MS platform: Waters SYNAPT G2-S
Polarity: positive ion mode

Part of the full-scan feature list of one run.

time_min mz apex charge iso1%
8.63 181.135 3.0e2 - -
8.69 381.251 8.2e2 - -
8.69 271.201 7.1e2 - -
8.69 339.227 6.9e2 - -
8.69 457.272 6.6e2 - -
8.69 381.110 5.1e2 - -
8.69 210.185 4.5e2 - -
8.69 430.242 4.2e2 - -
8.69 156.151 3.4e2 - -
8.69 388.392 3.0e2 - -
8.77 185.091 8.5e2 - -
8.77 444.684 6.5e2 - -
8.77 136.941 5.8e2 - -
8.77 691.567 5.6e2 - -
8.77 594.610 5.5e2 - -
8.77 728.532 5.3e2 - -
8.77 483.218 4.9e2 - -
8.77 648.571 4.6e2 - -
8.77 571.631 3.6e2 - -
8.77 620.592 3.2e2 - -
8.77 503.111 2.9e2 - -
8.77 712.547 2.8e2 - -
8.77 138.920 2.7e2 - -
8.77 291.082 2.6e2 - -
8.77 690.592 2.0e2 - -
8.82 117.055 8.5e2 - -
8.82 347.184 8.5e2 - -
8.82 468.730 8.3e2 - -
8.82 754.562 8.2e2 - -
8.82 550.680 8.1e2 - -
8.82 526.633 8.0e2 - -
8.82 528.629 7.5e2 - -
8.82 574.637 7.4e2 - -
8.82 446.682 6.9e2 - -
8.82 439.192 6.4e2 - -
8.82 438.723 6.4e2 - -
8.82 646.577 6.2e2 - -
8.82 790.522 5.9e2 - -
8.82 414.762 5.8e2 - -
8.82 522.655 5.5e2 - -
8.82 609.596 5.2e2 - -
8.82 521.653 5.1e2 - -
8.82 162.900 5.1e2 - -
8.82 388.718 5.1e2 - -
8.82 113.108 4.8e2 - -
8.82 306.306 4.8e2 - -
8.82 330.818 4.7e2 3 71
8.82 730.523 4.7e2 - -
8.82 814.563 4.7e2 - -
8.82 396.790 4.6e2 - -
8.82 688.586 4.6e2 - -
8.82 828.502 4.5e2 - -
8.82 802.244 3.9e2 - -
8.82 576.638 3.3e2 - -
8.82 225.147 2.7e2 - -
8.90 554.654 8.2e2 - -
8.90 492.691 6.3e2 - -
8.90 526.628 5.5e2 - -
8.90 453.207 5.0e2 - -
8.90 674.592 4.6e2 - -
8.90 497.236 4.4e2 - -
8.90 790.542 3.8e2 - -
8.90 470.726 3.0e2 - -
8.90 792.516 2.9e2 - -
8.96 409.183 9.1e2 - -
8.96 298.813 8.5e2 - -
8.96 255.091 8.0e2 - -
8.96 395.168 7.2e2 - -
8.96 728.519 6.1e2 - -
8.96 551.629 5.7e2 - -
8.96 356.777 3.6e2 - -
8.96 349.090 3.3e2 - -
8.96 736.597 3.2e2 - -
9.04 146.081 8.0e2 - -
9.04 237.196 6.3e2 - -
9.04 351.141 5.5e2 - -
9.04 527.247 5.5e2 - -
9.04 654.616 4.7e2 - -
9.04 533.342 4.7e2 - -
9.04 286.310 3.1e2 - -
9.10 721.500 8.2e2 - -
9.10 204.122 4.5e2 - -
9.10 219.186 3.3e2 - -
9.10 721.487 3.3e2 - -
9.10 139.124 3.2e2 - -
9.10 135.044 2.7e2 - -
9.16 351.098 9.3e2 - -
9.16 611.191 7.5e2 - -
9.16 343.014 5.3e2 - -
9.16 527.242 4.8e2 - -
9.16 225.160 3.8e2 - -
9.16 297.045 3.5e2 - -
9.16 631.112 2.5e2 - -
9.24 123.056 7.4e2 - -
9.24 195.122 6.8e2 - -
9.24 323.197 6.1e2 - -
9.24 127.073 4.4e2 - -
9.24 371.064 4.2e2 - -
9.24 368.424 3.9e2 - -
9.24 195.114 3.7e2 - -
9.24 164.092 3.5e2 - -
9.24 231.251 3.4e2 - -
9.29 178.107 6.2e2 - -
9.29 311.200 4.3e2 - -
9.29 268.978 4.1e2 - -
9.37 207.032 7.8e2 - -
9.37 156.962 7.6e2 - -
9.37 297.022 7.2e2 - -
9.37 192.888 6.5e2 - -
9.37 252.170 6.5e2 - -
9.37 297.216 5.9e2 - -
9.37 486.503 5.3e2 - -
9.37 189.123 5.2e2 - -
9.37 307.200 4.6e2 - -
9.37 327.078 4.4e2 - -
9.37 181.134 4.3e2 - -
9.37 309.212 4.1e2 - -
9.37 212.164 4.0e2 - -
9.37 416.040 3.9e2 - -
9.37 343.993 3.8e2 - -
9.37 209.012 3.7e2 - -
9.37 253.189 3.6e2 - -
9.37 764.200 3.3e2 - -
9.37 409.282 3.3e2 - -
9.37 354.285 3.0e2 - -
9.43 375.097 8.1e2 - -
9.43 239.149 5.5e2 - -
9.43 400.984 5.0e2 - -
9.43 116.071 3.8e2 - -
9.43 506.277 3.6e2 - -
9.43 178.123 3.0e2 - -
9.43 388.391 3.0e2 - -
9.43 564.355 2.6e2 - -
9.51 165.966 5.0e2 - -
9.57 283.175 4.6e2 - -
9.57 613.174 4.5e2 - -
9.63 689.198 5.3e2 - -
9.70 162.232 8.6e2 - -
9.70 162.399 8.6e2 - -
9.70 838.236 5.8e2 - -
9.70 503.105 5.6e2 - -
9.70 152.070 4.2e2 - -
9.70 476.304 3.0e2 - -
9.70 324.200 2.8e2 - -
9.76 115.052 4.8e2 - -
9.84 417.034 6.0e2 - -
9.84 401.237 5.8e2 - -
9.84 139.123 5.1e2 - -
9.84 195.185 4.7e2 - -
9.84 163.076 4.1e2 - -
9.84 170.137 4.0e2 - -
9.84 247.167 3.5e2 - -
9.84 191.055 2.2e2 - -
9.90 323.195 6.8e2 - -
9.90 206.118 6.4e2 - -
9.90 214.253 5.5e2 - -
9.90 280.175 5.3e2 - -
9.90 200.129 4.5e2 - -
9.90 340.195 4.2e2 - -
9.90 614.180 3.7e2 - -
9.90 286.310 3.2e2 - -
9.90 307.200 3.1e2 - -
9.90 237.232 3.1e2 - -
9.90 430.241 2.8e2 - -
9.90 153.139 2.3e2 - -
9.98 262.128 8.7e2 - -
9.98 125.109 6.2e2 - -
9.98 170.129 3.7e2 - -
9.98 309.181 3.7e2 - -
9.98 357.213 3.5e2 - -
9.98 445.260 3.3e2 - -
9.98 208.134 2.5e2 - -
10.04 343.295 6.6e2 - -
10.04 209.012 5.9e2 - -
10.04 245.103 5.7e2 - -
10.04 301.152 4.9e2 - -
10.04 186.107 4.3e2 - -
10.04 515.537 4.2e2 - -
10.04 125.060 2.3e2 - -
10.09 422.106 7.1e2 - -
10.09 138.951 5.4e2 - -
10.09 400.985 3.0e2 - -
10.09 249.195 2.6e2 - -
10.09 477.295 2.5e2 - -
10.09 228.091 2.4e2 - -
10.17 326.965 6.5e2 - -
10.17 178.144 6.4e2 - -
10.17 175.145 5.3e2 - -
10.17 371.101 4.6e2 - -
10.17 212.165 4.6e2 - -
10.17 324.986 4.1e2 - -
10.17 229.119 4.1e2 - -
10.17 407.335 4.0e2 - -
10.17 234.185 3.6e2 - -
10.17 166.159 3.3e2 - -
10.17 459.474 3.1e2 - -
10.17 431.086 2.9e2 - -
10.17 182.081 2.1e2 - -
10.23 309.216 8.5e2 - -
10.23 180.998 7.3e2 - -
